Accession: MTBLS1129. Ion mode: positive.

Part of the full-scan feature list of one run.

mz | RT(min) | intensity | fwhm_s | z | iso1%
825.445 | 3.61 | 1.6e4 | 2 | 1 | 34
236.168 | 3.61 | 4.8e3 | 5 | - | -
733.830 | 3.61 | 4.3e3 | 3 | 2 | 93
584.567 | 3.61 | 3.6e3 | 2 | - | -
633.846 | 3.61 | 4.5e3 | 2 | 2 | 72
813.734 | 3.61 | 3.9e3 | 1 | - | -
894.900 | 3.61 | 3.4e3 | 2 | - | -
167.551 | 3.61 | 3.2e3 | 3 | - | -
894.654 | 3.61 | 3.2e3 | 2 | 2 | 89
126.993 | 3.62 | 3.6e3 | 2 | - | -
295.048 | 3.62 | 3.6e3 | 3 | - | -
149.059 | 3.62 | 1.2e4 | 3 | - | -
430.329 | 3.62 | 4.1e3 | 2 | - | -
703.575 | 3.63 | 8.2e3 | 23 | - | -
725.545 | 3.63 | 3.6e3 | 2 | - | -
646.574 | 3.63 | 1.1e4 | 3 | 2 | 40
646.826 | 3.63 | 9.5e3 | 2 | - | -
646.324 | 3.63 | 7.4e3 | 3 | - | -
861.423 | 3.64 | 4.2e3 | 2 | 3 | 98
784.589 | 3.64 | 4.0e3 | 4 | - | -
312.154 | 3.64 | 3.6e3 | 2 | - | -
294.185 | 3.64 | 1.1e4 | 2 | 1 | 21
736.397 | 3.64 | 1.0e4 | 2 | 2 | 60
736.649 | 3.64 | 8.6e3 | 2 | - | -
736.148 | 3.64 | 5.9e3 | 2 | 1 | 47
456.184 | 3.65 | 3.8e3 | 2 | 2 | 43
768.421 | 3.65 | 5.5e3 | 2 | 3 | 73
921.910 | 3.65 | 4.9e3 | 2 | - | -
704.576 | 3.65 | 4.4e3 | 12 | - | -
768.259 | 3.65 | 3.6e3 | 2 | 3 | 127
257.975 | 3.65 | 3.5e3 | 14 | - | -
922.109 | 3.65 | 3.3e3 | 3 | - | -
331.204 | 3.65 | 3.1e3 | 2 | - | -
272.933 | 3.67 | 7.6e3 | 51 | - | -
371.265 | 3.67 | 5.6e3 | 24 | - | -
218.151 | 3.67 | 4.1e3 | 12 | - | -
737.402 | 3.68 | 1.3e4 | 3 | - | -
884.678 | 3.68 | 1.2e4 | 3 | - | -
884.481 | 3.68 | 9.7e3 | 3 | 1 | 22
885.085 | 3.68 | 7.2e3 | 3 | - | -
885.280 | 3.68 | 4.2e3 | 3 | - | -
884.880 | 3.68 | 1.1e4 | 3 | - | -
737.234 | 3.68 | 1.0e4 | 3 | 3 | 98
737.737 | 3.68 | 7.6e3 | 2 | - | -
737.061 | 3.68 | 4.1e3 | 2 | 1 | 55
884.276 | 3.68 | 3.8e3 | 3 | - | -
711.406 | 3.68 | 3.6e3 | 3 | 2 | 85
725.556 | 3.68 | 3.4e3 | 16 | - | -
547.782 | 3.69 | 5.3e3 | 2 | 2 | 63
704.576 | 3.69 | 3.3e3 | 7 | - | -
167.551 | 3.72 | 3.6e3 | 8 | - | -
857.465 | 3.72 | 3.3e3 | 2 | 3 | 104
784.588 | 3.74 | 4.8e3 | 3 | - | -
782.563 | 3.74 | 4.1e3 | 10 | 1 | 58
177.953 | 3.74 | 3.7e3 | 8 | - | -
239.966 | 3.75 | 6.6e3 | 8 | - | -
771.370 | 3.75 | 5.2e3 | 2 | - | -
126.989 | 3.75 | 4.0e3 | 16 | - | -
771.883 | 3.75 | 3.4e3 | 2 | 2 | 58
326.086 | 3.76 | 1.9e4 | 2 | 1 | 17
837.452 | 3.76 | 3.9e3 | 3 | - | -
911.928 | 3.77 | 3.2e3 | 2 | - | -
255.945 | 3.77 | 9.8e3 | 22 | - | -
914.497 | 3.77 | 6.6e3 | 3 | - | -
913.696 | 3.77 | 3.4e3 | 2 | - | -
853.659 | 3.77 | 3.2e3 | 2 | - | -
914.097 | 3.78 | 1.3e4 | 3 | - | -
914.295 | 3.78 | 1.0e4 | 3 | - | -
761.744 | 3.78 | 9.7e3 | 3 | 3 | 117
761.585 | 3.78 | 9.4e3 | 5 | 3 | 139
913.889 | 3.78 | 7.9e3 | 3 | - | -
279.092 | 3.78 | 7.5e3 | 49 | - | -
385.147 | 3.79 | 1.8e4 | 2 | 1 | 16
693.624 | 3.79 | 3.2e3 | 2 | - | -
505.721 | 3.80 | 3.7e3 | 2 | - | -
177.951 | 3.80 | 3.6e3 | 3 | - | -
176.554 | 3.80 | 3.4e3 | 152 | - | -
732.553 | 3.80 | 3.3e3 | 18 | - | -
204.175 | 3.82 | 4.4e3 | 2 | - | -
676.797 | 3.83 | 9.1e3 | 3 | 2 | 64
657.820 | 3.83 | 5.8e3 | 2 | 2 | 71
872.472 | 3.83 | 4.4e3 | 2 | - | -
783.574 | 3.83 | 3.3e3 | 5 | - | -
409.119 | 3.83 | 2.1e4 | 2 | 1 | 22
872.224 | 3.83 | 5.8e3 | 2 | - | -
844.256 | 3.83 | 3.9e3 | 2 | - | -
315.178 | 3.84 | 3.6e3 | 3 | - | -
806.574 | 3.84 | 3.4e3 | 4 | - | -
398.761 | 3.85 | 5.5e3 | 25 | 2 | 43
758.569 | 3.85 | 1.7e4 | 23 | 1 | 43
239.966 | 3.85 | 6.0e3 | 7 | - | -
177.954 | 3.86 | 3.3e3 | 5 | - | -
478.328 | 3.86 | 3.2e3 | 28 | - | -
808.588 | 3.86 | 3.2e3 | 3 | - | -
353.233 | 3.86 | 3.2e3 | 2 | - | -
393.225 | 3.87 | 4.0e3 | 3 | - | -
464.054 | 3.87 | 3.4e3 | 2 | - | -
272.936 | 3.88 | 6.1e3 | 2 | - | -
784.582 | 3.88 | 7.0e3 | 17 | - | -
808.575 | 3.88 | 3.6e3 | 4 | - | -
715.049 | 3.88 | 3.5e3 | 2 | 3 | 65
806.564 | 3.89 | 4.5e3 | 13 | - | -
783.562 | 3.89 | 3.6e3 | 5 | - | -
759.578 | 3.90 | 6.9e3 | 4 | - | -
780.551 | 3.90 | 6.5e3 | 22 | 1 | 68
239.969 | 3.90 | 5.3e3 | 4 | - | -
401.514 | 3.91 | 2.2e4 | 1 | - | -
423.133 | 3.91 | 1.8e4 | 2 | 1 | 23
150.036 | 3.91 | 1.5e4 | 4 | - | -
178.031 | 3.91 | 1.4e4 | 4 | - | -
370.111 | 3.91 | 8.7e3 | 4 | - | -
310.090 | 3.91 | 6.6e3 | 2 | - | -
399.770 | 3.91 | 6.1e3 | 29 | 2 | 51
775.060 | 3.92 | 3.6e3 | 3 | - | -
723.523 | 3.92 | 3.4e3 | 2 | - | -
341.132 | 3.93 | 3.7e3 | 2 | - | -
857.029 | 3.93 | 4.7e3 | 3 | - | -
703.579 | 3.93 | 4.0e3 | 5 | - | -
834.445 | 3.94 | 5.6e3 | 4 | - | -
841.720 | 3.94 | 4.9e3 | 3 | - | -
787.602 | 3.95 | 4.6e3 | 6 | - | -
808.589 | 3.95 | 4.2e3 | 10 | - | -
903.899 | 3.95 | 3.8e3 | 3 | - | -
437.151 | 3.95 | 5.5e3 | 2 | - | -
782.566 | 3.96 | 9.8e3 | 24 | - | -
774.991 | 3.96 | 5.1e3 | 6 | - | -
723.385 | 3.96 | 4.8e3 | 3 | - | -
757.310 | 3.96 | 5.6e3 | 3 | - | -
786.600 | 3.97 | 9.8e3 | 24 | - | -
785.588 | 3.97 | 5.1e3 | 4 | - | -
890.708 | 3.97 | 3.8e3 | 3 | - | -
890.827 | 3.97 | 4.3e3 | 3 | - | -
946.323 | 3.98 | 3.8e3 | 4 | - | -
834.524 | 3.98 | 3.8e3 | 3 | - | -
831.441 | 3.99 | 3.6e3 | 2 | - | -
856.917 | 3.99 | 3.2e3 | 2 | - | -
714.715 | 4.00 | 4.5e3 | 2 | - | -
198.940 | 4.01 | 1.4e4 | 1 | - | -
231.907 | 4.01 | 7.0e3 | 43 | - | -
272.933 | 4.02 | 6.4e3 | 26 | - | -
809.584 | 4.02 | 3.8e3 | 8 | - | -
788.621 | 4.02 | 3.2e3 | 5 | - | -
657.237 | 4.04 | 5.1e3 | 8 | - | -
787.610 | 4.04 | 3.7e3 | 2 | - | -
738.390 | 4.04 | 3.7e3 | 3 | - | -
841.441 | 4.04 | 3.6e3 | 2 | - | -
414.336 | 4.05 | 8.9e3 | 2 | 1 | 29
239.966 | 4.05 | 5.3e3 | 9 | - | -
366.140 | 4.06 | 3.8e3 | 20 | - | -
657.234 | 4.07 | 4.5e3 | 9 | - | -
805.184 | 4.08 | 9.5e3 | 3 | - | -
810.596 | 4.08 | 4.4e3 | 4 | - | -
788.611 | 4.10 | 3.2e3 | 2 | - | -
427.265 | 4.10 | 4.4e3 | 3 | - | -
759.566 | 4.10 | 3.8e3 | 2 | - | -
808.587 | 4.12 | 4.6e3 | 8 | - | -
296.116 | 4.12 | 4.5e3 | 2 | - | -
299.110 | 4.13 | 5.6e3 | 3 | - | -
780.554 | 4.14 | 4.3e3 | 8 | - | -
933.782 | 4.14 | 6.3e3 | 3 | - | -
989.062 | 4.14 | 4.0e3 | 3 | - | -
806.557 | 4.14 | 3.5e3 | 3 | - | -
776.094 | 4.14 | 3.2e3 | 2 | - | -
991.114 | 4.15 | 5.0e3 | 5 | - | -
987.827 | 4.15 | 3.4e3 | 3 | - | -
233.134 | 4.17 | 1.3e4 | 2 | - | -
375.234 | 4.17 | 3.8e3 | 2 | - | -
992.125 | 4.17 | 3.5e3 | 3 | - | -
933.612 | 4.19 | 3.1e3 | 2 | - | -
213.146 | 4.19 | 3.1e3 | 2 | - | -
239.966 | 4.21 | 5.7e3 | 6 | - | -
357.137 | 4.21 | 3.6e3 | 4 | - | -
261.110 | 4.22 | 4.4e3 | 3 | - | -
226.178 | 4.23 | 3.4e3 | 2 | - | -
266.180 | 4.25 | 1.3e4 | 2 | - | -
264.467 | 4.25 | 1.3e4 | 1 | - | -
178.078 | 4.25 | 1.2e4 | 2 | - | -
203.084 | 4.25 | 9.9e3 | 2 | - | -
202.077 | 4.25 | 9.7e3 | 2 | - | -
205.100 | 4.25 | 8.7e3 | 2 | - | -
189.069 | 4.25 | 6.9e3 | 2 | - | -
179.084 | 4.25 | 6.8e3 | 2 | - | -
204.091 | 4.25 | 5.6e3 | 2 | - | -
115.053 | 4.25 | 5.2e3 | 2 | - | -
155.085 | 4.25 | 4.9e3 | 2 | - | -
117.069 | 4.25 | 4.7e3 | 2 | - | -
218.109 | 4.25 | 9.4e3 | 2 | - | -
217.101 | 4.25 | 5.1e3 | 2 | - | -
851.705 | 4.27 | 4.3e3 | 2 | - | -
929.218 | 4.27 | 3.9e3 | 4 | - | -
479.142 | 4.27 | 2.2e4 | 3 | 1 | 17
247.244 | 4.27 | 1.5e4 | 2 | - | -
439.164 | 4.28 | 4.3e3 | 3 | - | -
851.875 | 4.28 | 3.5e3 | 3 | - | -
290.075 | 4.29 | 7.0e3 | 4 | - | -
786.597 | 4.29 | 3.4e3 | 7 | - | -
292.073 | 4.29 | 3.3e3 | 3 | - | -
782.571 | 4.29 | 3.1e3 | 3 | - | -
202.215 | 4.29 | 7.1e3 | 2 | - | -
398.341 | 4.29 | 6.8e3 | 2 | - | -
